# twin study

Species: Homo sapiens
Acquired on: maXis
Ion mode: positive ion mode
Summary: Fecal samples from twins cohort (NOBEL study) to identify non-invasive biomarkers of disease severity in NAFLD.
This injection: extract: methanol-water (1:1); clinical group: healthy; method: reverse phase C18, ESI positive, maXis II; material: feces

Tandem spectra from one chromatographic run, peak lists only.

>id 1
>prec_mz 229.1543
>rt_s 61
"mz","I"
"86.094","45"
"116.069","100"
"117.063","4"
"147.112","6"
"149.059","7"
"166.029","6"
"186.915","7"
"191.030","7"
"204.958","8"
"229.151","56"

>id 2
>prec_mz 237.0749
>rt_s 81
"mz","I"
"125.095","11"
"136.051","11"
"147.122","12"
"148.020","9"
"190.117","19"
"193.119","11"
"194.109","16"
"194.905","9"
"195.065","16"
"198.124","14"
"198.895","6"
"199.019","9"
"203.117","12"
"214.912","9"
"216.917","5"
"221.086","11"
"235.129","16"
"237.076","100"

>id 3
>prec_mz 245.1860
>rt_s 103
"mz","I"
"84.075","4"
"86.046","6"
"86.094","79"
"150.968","4"
"159.962","5"
"175.939","8"
"177.032","5"
"187.006","3"
"195.865","4"
"199.178","8"
"200.190","5"
"203.025","5"
"204.132","6"
"210.174","4"
"227.172","17"
"229.014","6"
"245.187","100"

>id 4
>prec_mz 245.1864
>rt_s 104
"mz","I"
"86.095","100"
"87.096","5"
"97.965","8"
"129.101","7"
"130.104","11"
"132.098","7"
"133.110","6"
"147.106","16"
"182.147","12"
"186.974","8"
"199.173","13"
"204.061","8"
"204.132","6"
"206.104","11"
"209.163","5"

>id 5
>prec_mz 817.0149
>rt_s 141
"mz","I"
"165.012","4"
"221.018","10"
"238.985","6"
"240.982","13"
"306.103","5"
"325.987","6"
"326.983","6"
"332.044","6"
"415.988","8"
"416.855","5"
"416.995","11"
"417.985","11"
"418.486","4"
"419.004","100"
"419.499","6"
"420.003","17"
"421.002","70"
"422.013","7"
"423.004","16"
"423.979","4"
"472.127","4"
"495.099","5"

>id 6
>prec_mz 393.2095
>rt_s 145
"mz","I"
"86.097","12"
"88.046","6"
"119.050","5"
"120.082","7"
"121.006","6"
"123.041","6"
"150.972","5"
"156.094","5"
"159.091","6"
"166.089","6"
"170.094","6"
"171.988","5"
"185.168","6"
"216.092","9"
"228.144","5"
"242.114","7"
"289.156","6"
"319.156","6"
"325.022","5"
"349.116","6"
"359.161","5"
"393.207","100"

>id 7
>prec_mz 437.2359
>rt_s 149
"mz","I"
"84.047","6"
"86.095","7"
"94.894","9"
"95.059","7"
"108.049","8"
"110.069","7"
"121.102","8"
"165.165","9"
"186.124","13"
"204.058","7"
"205.043","7"
"222.041","9"
"225.170","7"
"235.155","8"
"268.100","7"
"299.086","8"
"307.167","8"
"352.010","8"
"357.162","8"
"408.215","6"
"419.102","6"
"437.235","100"

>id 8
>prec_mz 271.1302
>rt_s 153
"mz","I"
"86.096","5"
"121.108","6"
"125.989","7"
"139.053","6"
"144.098","5"
"145.017","7"
"157.083","5"
"161.067","9"
"165.022","7"
"189.043","7"
"201.126","5"
"207.051","5"
"209.046","6"
"217.058","7"
"219.093","4"
"225.986","5"
"234.084","6"
"235.173","6"
"247.086","7"
"249.114","10"
"251.074","5"
"271.133","100"

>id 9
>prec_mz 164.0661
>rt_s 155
"mz","I"
"117.042","3"
"122.058","3"
"123.046","3"
"124.071","2"
"129.044","2"
"130.052","3"
"131.060","2"
"132.044","2"
"142.044","2"
"146.045","2"
"164.066","100"

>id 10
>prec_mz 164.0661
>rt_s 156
"mz","I"
"98.019","6"
"123.042","7"
"136.073","6"
"139.072","8"
"141.057","4"
"146.055","5"
"164.066","100"

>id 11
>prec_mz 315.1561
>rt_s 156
"mz","I"
"102.087","5"
"103.035","4"
"120.078","6"
"132.078","7"
"139.097","5"
"144.081","7"
"149.061","13"
"153.066","5"
"159.092","20"
"160.133","5"
"163.026","14"
"166.090","9"
"175.100","4"
"188.070","5"
"196.111","5"
"207.052","13"
"212.982","4"
"233.069","10"
"251.080","18"
"261.193","5"
"277.103","9"
"315.157","100"

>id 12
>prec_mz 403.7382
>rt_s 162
"mz","I"
"80.052","30"
"89.058","100"
"102.065","14"
"116.075","9"
"118.060","8"
"124.993","9"
"125.079","9"
"133.084","15"
"135.072","11"
"136.073","8"
"140.069","8"
"144.082","19"
"146.089","16"
"147.052","10"
"154.064","8"
"155.097","23"
"167.088","8"
"171.144","10"
"177.112","22"
"219.115","10"
"272.072","9"
"283.172","9"

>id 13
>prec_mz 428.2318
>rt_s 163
"mz","I"
"80.053","2"
"87.042","1"
"89.059","9"
"102.067","5"
"124.080","3"
"133.084","11"
"144.077","4"
"155.098","5"
"166.090","7"
"177.111","8"
"188.102","6"
"210.114","3"
"221.142","4"
"232.129","3"
"254.141","2"
"417.242","6"
"417.744","2"
"418.246","1"
"425.224","7"
"425.725","6"
"426.225","3"
"428.230","100"

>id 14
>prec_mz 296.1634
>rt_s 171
"mz","I"
"83.084","82"
"96.080","25"
"110.058","47"
"120.079","19"
"124.075","86"
"125.082","45"
"126.091","93"
"136.073","19"
"164.070","35"
"196.098","33"
"197.102","27"
"210.113","43"
"211.121","100"
"212.123","60"
"223.124","45"
"224.134","30"
"225.139","68"
"269.115","21"
"269.141","21"
"270.134","51"
"283.141","26"
"285.160","72"

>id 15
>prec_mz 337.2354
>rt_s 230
"mz","I"
"163.144","8"
"167.034","7"
"227.182","7"
"281.236","9"
"315.087","6"
"335.177","5"
"335.225","17"
"335.300","5"
"337.231","100"

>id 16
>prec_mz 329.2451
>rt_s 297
"mz","I"
"91.044","7"
"97.095","15"
"139.023","6"
"163.144","8"
"173.100","7"
"176.157","18"
"183.013","13"
"187.083","13"
"193.122","8"
"196.053","10"
"223.061","9"
"231.210","18"
"242.034","10"
"262.989","9"
"266.255","9"
"268.259","10"
"271.252","9"
"285.048","5"
"290.081","8"
"310.123","7"
"327.257","9"
"329.247","100"

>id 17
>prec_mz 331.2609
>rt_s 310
"mz","I"
"85.103","8"
"105.071","9"
"135.122","12"
"138.903","3"
"158.127","12"
"161.124","8"
"162.850","7"
"171.082","4"
"205.117","10"
"206.072","6"
"208.008","9"
"253.135","5"
"282.954","5"
"291.267","6"
"311.311","16"
"331.258","100"

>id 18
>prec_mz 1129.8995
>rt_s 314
"mz","I"
"121.098","4"
"123.115","4"
"135.115","7"
"149.131","9"
"163.146","7"
"195.137","7"
"249.185","5"
"263.201","5"
"323.271","6"
"341.286","11"
"359.294","100"
"360.296","24"
"735.594","6"
"736.597","4"
"753.603","7"

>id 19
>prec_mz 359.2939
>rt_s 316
"mz","I"
"79.052","25"
"86.095","14"
"95.084","15"
"97.103","17"
"107.084","18"
"121.099","30"
"123.124","15"
"133.100","32"
"135.113","20"
"148.119","15"
"149.124","22"
"163.147","35"
"177.161","21"
"191.164","15"
"203.173","25"
"209.155","17"
"245.230","18"
"250.203","13"
"341.276","17"
"342.299","23"
"357.271","30"
"359.291","100"

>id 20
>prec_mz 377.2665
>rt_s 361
"mz","I"
"110.104","4"
"132.002","5"
"135.109","3"
"153.006","5"
"166.076","5"
"167.019","4"
"235.032","3"
"243.144","12"
"271.851","5"
"320.199","4"
"349.750","3"
"359.214","2"
"374.749","4"
"375.121","5"
"375.250","10"
"377.261","100"

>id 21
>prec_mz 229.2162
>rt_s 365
"mz","I"
"81.070","6"
"83.084","5"
"85.097","5"
"89.056","5"
"97.099","13"
"103.075","4"
"103.085","4"
"107.070","5"
"115.072","5"
"116.947","7"
"126.969","3"
"143.147","5"
"153.128","4"
"157.986","4"
"173.156","3"
"181.999","5"
"201.972","8"
"203.024","3"
"208.962","5"
"209.192","5"
"229.217","100"

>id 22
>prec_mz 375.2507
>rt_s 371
"mz","I"
"93.069","4"
"95.088","4"
"125.016","12"
"133.062","5"
"147.116","5"
"149.058","5"
"153.100","3"
"161.071","7"
"168.003","7"
"190.903","5"
"198.131","6"
"218.901","4"
"285.299","5"
"289.255","3"
"292.978","6"
"293.240","5"
"307.032","6"
"373.247","5"
"373.297","9"
"375.250","100"

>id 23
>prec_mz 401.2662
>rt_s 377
"mz","I"
"86.095","5"
"95.085","4"
"155.007","13"
"166.076","4"
"173.099","7"
"245.041","4"
"253.200","7"
"295.164","5"
"328.164","5"
"329.151","3"
"339.223","3"
"379.193","4"
"381.271","3"
"381.352","3"
"392.171","4"
"399.317","3"
"401.264","100"

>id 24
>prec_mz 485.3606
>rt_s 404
"mz","I"
"150.122","4"
"162.128","4"
"167.089","5"
"219.038","5"
"224.166","4"
"251.123","4"
"253.908","6"
"332.261","6"
"350.765","5"
"474.871","5"
"479.442","3"
"483.414","4"
"485.363","100"

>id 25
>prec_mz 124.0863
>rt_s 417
"mz","I"
"123.094","10"
"123.119","15"
"124.032","14"
"124.085","100"

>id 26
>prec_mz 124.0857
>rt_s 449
"mz","I"
"84.043","8"
"116.973","4"
"124.086","100"

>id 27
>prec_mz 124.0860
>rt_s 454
"mz","I"
"107.055","6"
"115.975","13"
"124.083","100"

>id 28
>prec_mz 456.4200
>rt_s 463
"mz","I"
"78.880","6"
"79.053","7"
"79.071","4"
"81.068","5"
"93.069","4"
"121.101","6"
"123.075","4"
"135.117","6"
"140.104","5"
"155.010","4"
"161.127","5"
"175.103","4"
"175.147","5"
"190.904","4"
"207.211","4"
"213.123","4"
"248.138","4"
"261.256","4"
"344.722","5"
"378.062","6"
"413.398","6"
"456.422","100"

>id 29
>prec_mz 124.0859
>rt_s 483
"mz","I"
"82.064","5"
"83.059","10"
"124.085","100"

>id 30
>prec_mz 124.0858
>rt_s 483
"mz","I"
"84.042","4"
"124.086","100"
